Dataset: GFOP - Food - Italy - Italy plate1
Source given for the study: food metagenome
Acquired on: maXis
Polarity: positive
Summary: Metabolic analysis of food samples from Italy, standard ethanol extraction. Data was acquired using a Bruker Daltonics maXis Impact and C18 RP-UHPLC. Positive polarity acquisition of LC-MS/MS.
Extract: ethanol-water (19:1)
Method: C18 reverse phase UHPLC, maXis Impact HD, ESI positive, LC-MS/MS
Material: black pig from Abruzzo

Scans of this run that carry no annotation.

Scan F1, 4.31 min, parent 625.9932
393.9740, 3.05
477.9914, 2.80
478.9849, 2.68
540.0068, 5.29
541.0073, 9.69
559.0186, 5.41
622.0284, 17.20
623.0312, 100.00
624.0343, 16.41

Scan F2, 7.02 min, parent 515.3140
86.0968, 4.22
104.1070, 35.01
105.1089, 2.10
146.9813, 17.02
184.0735, 3.98
198.9664, 2.69
240.1002, 2.25
313.2742, 24.74
314.2769, 2.94
449.2007, 2.07
459.2484, 100.00
460.2518, 14.16
478.2643, 2.68
478.3283, 10.10
479.3327, 3.52
485.7767, 4.62
486.2811, 2.63
515.3121, 4.90

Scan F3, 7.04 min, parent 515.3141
86.1002, 3.06
104.1070, 37.21
105.1094, 2.41
146.9809, 15.16
184.0725, 10.32
313.2750, 30.15
314.2734, 2.31
415.2198, 2.10
459.2482, 100.00
460.2511, 17.29
478.3295, 6.24
515.3091, 2.05

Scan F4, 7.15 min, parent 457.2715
120.9655, 10.47
136.9317, 14.89
154.9414, 12.83
172.9533, 9.50
176.9929, 48.10
192.9575, 8.93
210.9676, 16.92
228.9784, 13.27
266.2825, 23.29
290.9326, 12.18
308.9445, 14.61
364.9647, 9.33
399.2295, 9.25
417.2374, 100.00
418.2411, 8.52
433.2049, 32.10
434.2075, 8.32
451.2157, 23.74

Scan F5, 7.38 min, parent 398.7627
85.0294, 96.68
86.0963, 9.88
124.9995, 11.90
144.1001, 26.76
163.0181, 13.38
166.0644, 6.38
283.2626, 39.04
295.1936, 10.89
313.2012, 14.93
319.1967, 51.42
320.2057, 7.46
331.2141, 13.15
337.2050, 100.00
338.2104, 16.64
341.2677, 26.76
355.2147, 6.61
369.2727, 7.31

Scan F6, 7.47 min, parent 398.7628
85.0295, 12.28
124.9993, 10.90
163.0160, 20.13
184.0725, 11.27
295.1878, 5.52
313.2058, 9.95
319.1924, 50.93
320.1974, 23.47
331.2135, 12.13
337.2046, 100.00
338.2076, 9.16
339.2228, 7.34
355.2189, 14.54

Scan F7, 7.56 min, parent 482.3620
104.1079, 7.03
155.0109, 2.58
184.0741, 10.56
216.0638, 2.47
267.2662, 4.75
310.3117, 15.25
311.3164, 7.38
337.2027, 3.47
341.3043, 100.00
342.3104, 24.91
343.3118, 3.23
478.3398, 2.66
480.3526, 2.69
482.3603, 5.81

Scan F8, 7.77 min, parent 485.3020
120.9644, 4.08
136.9312, 7.22
154.9400, 7.34
172.9532, 5.38
176.9924, 46.14
210.9693, 5.22
228.9781, 8.87
290.9345, 3.61
294.3142, 12.95
308.9390, 7.14
312.3268, 4.79
382.9860, 3.81
427.2576, 6.40
443.2183, 4.71
445.2700, 100.00
446.2733, 19.27
461.2332, 25.83
479.2447, 14.88

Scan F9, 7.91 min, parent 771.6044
146.9828, 2.57
184.0735, 100.00
185.0763, 10.15
186.0781, 3.62
341.3041, 4.82
627.5353, 11.64
628.5406, 6.42
768.5862, 5.74
769.5937, 2.73

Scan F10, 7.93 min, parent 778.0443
86.0960, 5.45
146.9820, 84.38
164.9907, 4.58
184.0731, 100.00
185.0740, 4.36
465.2364, 5.51
478.3315, 9.56
502.3295, 8.13
575.5042, 41.02
576.5073, 13.68
577.5168, 5.06
597.4869, 52.15
598.4903, 20.61
599.4948, 8.49
721.4800, 70.80
722.4844, 20.51
723.4908, 5.85
778.0445, 3.91

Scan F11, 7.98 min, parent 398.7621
86.0968, 13.96
124.9998, 9.41
129.0176, 9.05
162.9467, 4.01
163.0134, 17.61
180.9592, 4.64
184.0748, 5.93
295.1962, 4.77
313.2039, 10.57
319.1943, 55.66
320.1932, 7.98
331.2130, 12.45
335.1943, 4.46
337.2044, 100.00
338.2101, 13.21
339.2243, 6.11
343.1954, 4.82
355.2148, 6.47

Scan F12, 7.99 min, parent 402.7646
111.0075, 13.33
129.0182, 100.00
130.0178, 9.93
139.0032, 44.38
157.0122, 18.05
163.0172, 7.43
184.0732, 10.77
185.0815, 45.48
343.1940, 25.76
344.2009, 8.96
361.2009, 5.35
